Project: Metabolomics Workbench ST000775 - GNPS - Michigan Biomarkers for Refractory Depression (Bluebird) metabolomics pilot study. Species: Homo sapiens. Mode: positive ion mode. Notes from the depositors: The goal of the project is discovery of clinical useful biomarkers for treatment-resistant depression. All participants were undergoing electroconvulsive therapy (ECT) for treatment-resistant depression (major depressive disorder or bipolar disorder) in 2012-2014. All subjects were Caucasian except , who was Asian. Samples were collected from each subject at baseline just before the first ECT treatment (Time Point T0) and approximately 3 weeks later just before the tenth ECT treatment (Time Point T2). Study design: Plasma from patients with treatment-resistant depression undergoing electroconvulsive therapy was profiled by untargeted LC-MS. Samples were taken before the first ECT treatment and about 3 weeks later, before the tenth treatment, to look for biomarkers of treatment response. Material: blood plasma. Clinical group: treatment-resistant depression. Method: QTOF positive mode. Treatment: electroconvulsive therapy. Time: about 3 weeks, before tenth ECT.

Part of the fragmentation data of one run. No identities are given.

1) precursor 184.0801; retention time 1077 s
# m/e	Relative
82.9987	999
84.0808	25
101.0084	581
101.9475	26
101.9715	39
105.0314	15
111.0034	107
119.0165	46
124.0253	490
125.0226	20
125.1101	77
126.0916	47
138.0960	16
142.0320	71
142.9399	18
143.0174	57
143.0315	34
143.0556	353
161.0673	68
166.0080	15
166.1319	58
184.0833	117

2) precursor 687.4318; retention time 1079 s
# m/e	Relative
87.0437	22
89.0634	45
133.0861	85
177.1116	51
207.0348	28
221.1347	38
341.0120	13
341.0257	29
343.0242	13
356.0778	41
358.0661	18
432.0733	15
432.1011	40
459.2799	21
478.9879	16
479.8454	21
494.8828	16
627.1603	12
678.9175	144
679.4045	44
685.2366	25
687.4287	999

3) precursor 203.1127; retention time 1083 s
# m/e	Relative
82.9983	825
101.0089	999
102.9673	47
109.0817	42
111.0042	100
119.0196	99
125.0710	52
142.9722	32
143.0180	119
143.0266	106
143.0572	579
144.0610	40
161.0329	31
161.0660	118
162.0028	34
167.0831	46
168.1086	43
170.1080	43
173.1077	26
175.1171	26
185.0928	140
203.1149	47

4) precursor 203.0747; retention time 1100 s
# m/e	Relative
82.9987	999
84.0020	36
98.9739	39
101.0092	955
101.9691	37
102.9667	49
111.0035	103
119.0163	35
125.0253	44
125.0690	55
143.0190	308
143.0374	78
143.0541	580
144.0238	37
144.0603	42
155.0831	58
161.0299	82
161.0685	190
161.9670	39
162.0046	49
186.0928	54
203.0750	132

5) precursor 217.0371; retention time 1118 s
# m/e	Relative
54.9877	55
56.9670	20
59.0633	15
71.9542	57
97.0110	12
97.9915	46
98.9758	999
111.0427	12
114.9186	42
116.9877	13
118.0861	23
130.9074	16
155.0691	29
157.0185	229
158.0126	587
159.0045	21
159.0344	17
173.0827	31
174.9449	15
176.0238	18

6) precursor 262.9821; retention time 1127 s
# m/e	Relative
82.9986	463
98.9760	130
100.9715	74
101.0088	837
101.9506	67
101.9722	71
104.9928	492
111.0038	64
116.9677	90
119.0189	102
142.9761	51
143.0194	809
143.0546	999
161.0297	83
161.0668	298
162.0051	171
180.9767	149
195.0345	162
203.0369	125
203.0771	549
203.1127	468
262.9813	785

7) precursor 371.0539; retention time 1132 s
# m/e	Relative
59.0624	844
116.9669	294
129.0608	60
134.9782	113
147.0621	59
195.0341	713
232.9821	359
250.9952	64
266.9619	93
268.2639	285
268.9633	60
292.8852	180
293.0037	347
308.9303	57
310.9868	64
311.0013	143
311.0188	71
326.8931	132
329.0051	198
353.0447	167
354.3778	99
371.0565	999

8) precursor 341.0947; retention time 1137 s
# m/e	Relative
59.0619	21
98.9770	50
152.0571	23
154.9326	36
158.8992	17
158.9969	61
172.9450	20
174.9426	12
194.9254	20
196.9380	31
214.9542	142
219.0160	16
220.9389	20
221.0288	13
229.0426	15
247.0567	14
258.9641	64
260.9570	14
280.9264	53
296.9553	136
296.9877	15
341.0966	999

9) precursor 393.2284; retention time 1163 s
# m/e	Relative
69.0724	29
71.0841	39
149.0232	999
167.0338	120
195.0329	57
212.9172	68
216.9501	145
232.9810	425
256.9687	37
271.9381	77
272.9415	86
272.9590	316
279.1592	155
286.9833	59
292.9889	40
293.0068	139
332.8734	106
332.9108	64
374.9241	67
374.9494	67
376.2605	439
376.2829	45
